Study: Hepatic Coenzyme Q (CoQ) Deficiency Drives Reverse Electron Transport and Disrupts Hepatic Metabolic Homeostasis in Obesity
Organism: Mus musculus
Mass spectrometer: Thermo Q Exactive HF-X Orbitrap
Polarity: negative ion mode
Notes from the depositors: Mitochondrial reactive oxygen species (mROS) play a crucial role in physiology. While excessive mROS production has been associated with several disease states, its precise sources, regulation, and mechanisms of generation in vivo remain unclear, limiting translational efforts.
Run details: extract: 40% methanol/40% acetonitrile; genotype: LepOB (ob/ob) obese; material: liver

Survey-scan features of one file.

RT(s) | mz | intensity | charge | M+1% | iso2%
316 | 140.957 | 2.1e4 | - | - | -
316 | 118.927 | 2.0e4 | - | - | -
316 | 209.067 | 1.9e4 | - | - | -
317 | 338.999 | 8.3e4 | - | - | -
317 | 140.925 | 4.1e4 | - | - | -
317 | 173.057 | 3.9e4 | - | - | -
317 | 196.902 | 3.8e4 | - | - | -
317 | 114.934 | 3.8e4 | - | - | -
317 | 176.984 | 3.7e4 | - | - | -
317 | 141.109 | 3.1e4 | - | - | -
317 | 134.779 | 2.0e4 | - | - | -
317 | 132.784 | 1.9e4 | - | - | -
317 | 180.814 | 1.9e4 | - | - | -
317 | 368.977 | 1.7e4 | - | - | -
317 | 216.827 | 1.7e4 | - | - | -
317 | 217.178 | 1.6e4 | - | - | -
319 | 195.906 | 5.1e4 | - | - | -
319 | 236.953 | 4.1e4 | - | - | -
319 | 146.966 | 2.6e4 | - | - | -
319 | 332.982 | 2.4e4 | - | - | -
319 | 240.964 | 2.3e4 | - | - | -
319 | 414.985 | 2.2e4 | - | - | -
319 | 254.961 | 2.1e4 | - | - | -
319 | 498.984 | 1.9e4 | - | - | -
319 | 346.929 | 1.6e4 | - | - | -
320 | 204.971 | 5.2e4 | - | - | -
320 | 322.968 | 4.7e4 | - | - | -
320 | 421.002 | 4.6e4 | - | - | -
320 | 146.082 | 3.9e4 | - | - | -
320 | 270.943 | 3.0e4 | - | - | -
320 | 362.960 | 2.7e4 | - | - | -
320 | 100.986 | 2.0e4 | - | - | -
320 | 444.963 | 2.0e4 | - | - | -
320 | 100.969 | 1.7e4 | - | - | -
320 | 352.946 | 1.7e4 | - | - | -
320 | 580.987 | 1.6e4 | - | - | -
321 | 134.838 | 2.8e4 | - | - | -
321 | 236.916 | 2.6e4 | - | - | -
321 | 486.974 | 2.4e4 | - | - | -
321 | 416.981 | 2.2e4 | - | - | -
321 | 102.056 | 1.9e4 | - | - | -
321 | 382.013 | 1.9e4 | - | - | -
321 | 538.998 | 1.6e4 | - | - | -
323 | 87.009 | 2.0e5 | - | - | -
323 | 127.001 | 7.4e4 | - | - | -
323 | 128.072 | 6.5e4 | - | - | -
323 | 139.051 | 4.7e4 | - | - | -
323 | 340.994 | 3.4e4 | - | - | -
323 | 236.950 | 2.2e4 | - | - | -
324 | 125.024 | 9.5e4 | - | - | -
324 | 105.019 | 5.9e4 | - | - | -
324 | 165.019 | 5.5e4 | - | - | -
324 | 159.887 | 3.8e4 | - | - | -
324 | 261.029 | 3.5e4 | - | - | -
324 | 159.066 | 3.4e4 | - | - | -
324 | 217.061 | 3.1e4 | - | - | -
324 | 132.896 | 2.9e4 | - | - | -
324 | 302.998 | 2.6e4 | - | - | -
325 | 87.045 | 6.2e4 | - | - | -
325 | 163.061 | 4.5e4 | - | - | -
325 | 280.078 | 3.8e4 | - | - | -
325 | 139.916 | 3.6e4 | - | - | -
325 | 98.907 | 3.0e4 | - | - | -
325 | 132.841 | 2.8e4 | - | - | -
327 | 304.071 | 1.4e5 | - | - | -
327 | 84.009 | 1.3e5 | - | - | -
327 | 274.061 | 1.1e5 | - | - | -
327 | 367.136 | 1.0e5 | - | - | -
327 | 213.970 | 6.4e4 | - | - | -
327 | 252.066 | 6.2e4 | - | - | -
327 | 179.101 | 5.8e4 | - | - | -
327 | 236.759 | 5.6e4 | - | - | -
327 | 403.083 | 5.0e4 | - | - | -
327 | 356.064 | 4.6e4 | - | - | -
327 | 215.968 | 3.3e4 | - | - | -
327 | 117.056 | 3.2e4 | - | - | -
327 | 138.965 | 3.1e4 | - | - | -
327 | 302.903 | 2.9e4 | - | - | -
327 | 180.813 | 2.4e4 | - | - | -
327 | 202.026 | 2.2e4 | - | - | -
327 | 306.027 | 1.9e4 | - | - | -
328 | 232.764 | 2.1e5 | - | - | -
328 | 196.073 | 2.0e5 | - | - | -
328 | 230.766 | 1.6e5 | - | - | -
328 | 514.673 | 1.4e5 | - | - | -
328 | 160.908 | 1.2e5 | - | - | -
328 | 83.014 | 9.4e4 | - | - | -
328 | 293.971 | 5.5e4 | - | - | -
328 | 202.988 | 5.1e4 | - | - | -
328 | 91.029 | 3.6e4 | - | - | -
328 | 181.063 | 2.8e4 | - | - | -
328 | 304.901 | 2.5e4 | - | - | -
328 | 178.969 | 2.5e4 | - | - | -
328 | 166.984 | 2.0e4 | - | - | -
329 | 191.020 | 1.8e5 | - | - | -
329 | 155.046 | 1.6e5 | - | - | -
329 | 137.918 | 8.8e4 | - | - | -
329 | 179.099 | 6.9e4 | - | - | -
329 | 136.967 | 6.2e4 | - | - | -
329 | 114.902 | 4.4e4 | - | - | -
